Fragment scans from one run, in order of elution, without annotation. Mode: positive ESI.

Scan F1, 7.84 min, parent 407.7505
strong (>30%): 184.071 163.014
medium (5-30%): 174.987 86.097 124.997 189.002 225.042 335.168 262.254 181.024 190.996 185.007 334.177 140.983 183.001 185.071 201.006 333.149 203.020 169.014 159.009 102.093 172.990 258.007 199.021 157.012 336.174 164.992

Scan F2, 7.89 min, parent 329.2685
strong (>30%): 184.071 236.236
medium (5-30%): 125.000 264.270 185.080 237.240 86.095 98.983
weak (<5%): 82.066

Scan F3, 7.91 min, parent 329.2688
strong (>30%): 184.075 236.238
medium (5-30%): 125.000 264.268 237.239 86.091 185.082 184.047 98.981
weak (<5%): 184.988 126.998

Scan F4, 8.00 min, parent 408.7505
strong (>30%): 184.071 163.015 125.000
medium (5-30%): 334.168 262.256 157.014 170.996 140.987 203.010 185.006 142.998 169.032 354.192 174.990 183.024 166.069 258.013 241.031 161.010 176.985 189.003 181.051 199.023 169.014 335.162 153.016 95.084 195.062

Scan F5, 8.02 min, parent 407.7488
strong (>30%): 184.073 163.014 189.005
medium (5-30%): 203.022 125.001 335.170 185.010 86.096 174.992 130.997 153.014 190.997 262.255 181.023 264.267 170.991 183.026 185.076 151.007 225.041 334.166 239.060 116.983 157.014 181.053 258.023 186.991 182.997

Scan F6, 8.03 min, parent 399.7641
strong (>30%): 184.073 337.204 339.219
medium (5-30%): 124.996 319.195 331.209 321.207 338.205 355.209 273.994 86.095 163.011 185.079 320.207 313.204 190.022 255.012 164.997 250.254 234.046 115.965 191.030 198.965 259.997 117.960 165.022 337.146 393.972

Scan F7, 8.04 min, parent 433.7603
strong (>30%): 184.072
medium (5-30%): 163.016 167.003 213.017 140.985 189.006 169.014 203.011 176.992 130.997 223.032 185.012 181.023 124.998 190.994 225.042 210.995 264.265 193.002 132.995 155.001 183.024 256.005 273.008 211.024 221.055 142.979 194.998

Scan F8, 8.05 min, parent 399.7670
strong (>30%): 184.073 337.202
medium (5-30%): 339.220 331.209 264.270 319.187 198.964 124.996 258.005 163.017 338.210 340.218 86.092 135.115 321.209 250.249 313.198 357.227 149.983 222.969 216.981 339.187 272.983 119.950 167.011 104.107 278.112 155.017

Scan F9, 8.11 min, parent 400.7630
strong (>30%): 184.071
medium (5-30%): 337.206 124.999 264.270 185.079 258.002 339.221 115.964 321.206 313.201 236.056
weak (<5%): 319.199 153.017 273.015 216.026

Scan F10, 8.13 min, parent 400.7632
strong (>30%): 184.073
medium (5-30%): 125.000 339.217 337.206 258.000 163.015 331.210 185.072 357.226
weak (<5%): 256.002 236.069 272.984 264.264 191.037 86.097

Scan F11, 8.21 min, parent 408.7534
strong (>30%): 184.072 163.013 124.998
medium (5-30%): 189.004 185.010 203.024 155.001 86.092 203.008 195.069 174.991 262.256 143.000 225.038 335.166 104.106 186.998 337.171 336.183 172.987 181.027 181.046 354.185 169.010 140.982 191.002 219.031 199.021

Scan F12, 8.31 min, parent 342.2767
strong (>30%): 184.072 262.252
medium (5-30%): 264.263 125.000 236.233 263.255
weak (<5%): 185.075

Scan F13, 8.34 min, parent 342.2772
strong (>30%): 184.071 262.252
medium (5-30%): 124.997 264.269 263.253 86.097 236.239
weak (<5%): 185.073

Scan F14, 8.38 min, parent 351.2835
strong (>30%): 184.071 262.252
medium (5-30%): 124.998 264.266 263.255 86.094

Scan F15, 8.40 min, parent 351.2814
strong (>30%): 184.073 262.251
medium (5-30%): 264.268 124.999 263.255 185.074 236.240
weak (<5%): 86.094

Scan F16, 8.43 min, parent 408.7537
strong (>30%): 184.072 163.014
medium (5-30%): 264.265 189.003 124.997 185.076 185.004 176.990 191.003 174.992 203.020 166.996 278.100 199.025 169.013 336.181 131.003 186.999 170.992 142.999 201.020 140.982 161.006 262.252 175.994 98.984 181.051 330.019

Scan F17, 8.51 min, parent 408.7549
strong (>30%): 184.070 125.000 163.014
medium (5-30%): 189.005 262.251 264.267 185.008 185.072 130.996 143.000 188.990 203.022 170.996 199.028 166.996 223.027 239.235 145.010 157.012 174.991 190.995 193.049 159.006 167.024 240.095 201.018 354.208 176.976

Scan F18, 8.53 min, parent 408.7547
strong (>30%): 184.072 163.016
medium (5-30%): 124.999 189.002 262.247 185.008 264.267 241.054 191.006 145.017 157.013 174.983 169.016 172.992 153.021 154.998 183.026 199.017 187.007 181.020 283.104 140.978 211.055 181.050 203.016 209.010 130.997 185.073

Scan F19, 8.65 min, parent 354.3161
strong (>30%): 184.073 264.265
medium (5-30%): 185.077 125.000 256.266 262.258 236.237 98.983
weak (<5%): 237.241

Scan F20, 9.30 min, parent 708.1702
strong (>30%): 184.071 708.167
medium (5-30%): 185.075 355.070 357.068 301.058 356.072 358.074 363.026 361.021 224.062 362.017 167.055 300.063 223.066 227.042 285.008 287.002
weak (<5%): 375.076 360.022 299.053 528.477 225.043 282.046 652.466

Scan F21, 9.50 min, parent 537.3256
strong (>30%): 309.102 253.040 365.166 282.278
medium (5-30%): 366.169 310.108 499.272 421.228 283.278 254.044 271.052
weak (<5%): 284.296 147.114 309.056 477.307 256.253 281.296

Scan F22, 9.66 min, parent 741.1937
strong (>30%): 299.061 359.027 167.055 239.095
medium (5-30%): 225.042 300.060 281.050 184.072 415.034 344.976 149.044 355.069 360.028 301.060 285.009 341.016 221.084 361.026 416.034 429.088 282.052 417.036 599.505 356.067 147.065 345.975 240.097 168.056

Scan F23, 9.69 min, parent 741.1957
strong (>30%): 299.061 359.027 167.054 239.094
medium (5-30%): 300.061 225.042 149.043 415.036 281.050 355.068 344.976 360.028 285.009 184.072 301.060 341.017 361.024 221.084 147.064 416.038 429.085 345.978 356.070 282.051 240.095
weak (<5%): 168.055 226.042 417.030

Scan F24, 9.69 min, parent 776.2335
strong (>30%): 355.069 184.072 299.060 359.027 223.062 285.008 356.069
medium (5-30%): 385.273 371.100 429.086 225.042 357.066 300.060 360.028 297.081 281.051 167.053 372.100 386.273 224.062 341.018 373.084 286.009 361.026 390.275 185.076 301.058 430.090

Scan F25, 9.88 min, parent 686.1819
strong (>30%): 299.061 184.073 223.063 355.068 225.042
medium (5-30%): 285.010 300.066 281.052 359.027 356.069 357.073 301.056 224.059 297.075 429.086 167.057 373.074 286.012 341.021 371.103 282.049 239.095 226.044 430.089 360.028 207.035 374.082
weak (<5%): 372.098

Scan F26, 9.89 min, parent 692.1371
strong (>30%): 184.072
medium (5-30%): 692.136 185.076

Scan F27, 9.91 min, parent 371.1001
strong (>30%): 285.010 299.061 268.977 267.000
medium (5-30%): 283.031 286.013 267.997 167.057 169.031 281.049 287.011 269.975 300.063 250.966 303.011 225.042 304.019 265.015 225.018

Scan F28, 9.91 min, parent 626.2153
strong (>30%): 355.066 299.061 623.030 285.008 225.042 223.062 359.026 624.030
medium (5-30%): 356.073 300.059 286.011 266.994 224.063 357.065 281.048 541.011 226.045 429.089 167.050 207.031 360.026 374.078 149.042 559.011 301.058 331.959 373.093 297.089

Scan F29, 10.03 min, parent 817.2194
strong (>30%): 355.068 299.060 239.094 356.068 359.030
medium (5-30%): 285.008 167.053 184.072 300.062 357.066 225.042 221.083 149.043 415.034 281.052 240.095 360.024 344.973 301.056 286.009 418.996 373.080 241.093 341.016 361.024 416.036 226.046 266.996

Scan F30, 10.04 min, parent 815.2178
strong (>30%): 355.066 299.060 239.093 184.072 167.055 359.025 285.008
medium (5-30%): 356.066 300.062 225.041 149.044 221.082 281.049 344.976 415.031 240.094 357.065 418.993 360.027 301.059 147.062 373.077 266.996 416.035 429.083 286.009 226.041 341.017

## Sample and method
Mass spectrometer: maXis
Run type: blank
Title: S aureus infection biomarkers
Tags: GNPS, Metabolomics, plasma, human
